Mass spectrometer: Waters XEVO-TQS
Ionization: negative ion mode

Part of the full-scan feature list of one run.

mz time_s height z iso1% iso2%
562.898 90 4.7e6 - - -
227.718 90 3.9e6 - - -
200.573 90 3.8e6 - - -
141.353 90 3.7e6 - - -
283.670 90 3.6e6 - - -
179.767 90 3.4e6 - - -
171.892 90 3.3e6 - - -
531.981 90 3.2e6 - - -
232.775 90 3.0e6 - - -
498.759 90 2.9e6 - - -
159.088 90 2.6e6 - - -
228.294 92 9.6e6 - - -
140.841 92 8.9e6 - - -
141.161 92 8.9e6 - - -
141.225 92 7.8e6 - - -
227.910 92 7.1e6 - - -
140.649 92 6.7e6 - - -
140.521 92 5.1e6 - - -
173.044 92 3.9e6 - - -
179.831 92 3.8e6 - - -
172.660 92 3.2e6 - - -
233.031 92 2.9e6 - - -
498.439 92 2.5e6 - - -
141.289 95 5.2e6 - - -
172.788 95 3.8e6 - - -
534.925 95 3.0e6 - - -
146.859 95 2.5e6 - - -
228.486 98 4.0e6 - - -
58.442 100 5.3e6 - - -
531.852 100 3.8e6 - - -
140.457 100 3.7e6 - - -
179.511 100 3.4e6 - - -
499.079 100 2.9e6 - - -
116.833 100 2.6e6 - - -
116.961 100 2.2e6 - - -
233.096 100 2.1e6 - - -
150.637 103 6.9e6 - - -
179.895 103 3.1e6 - - -
116.769 103 2.7e6 - - -
498.695 105 2.8e6 - - -
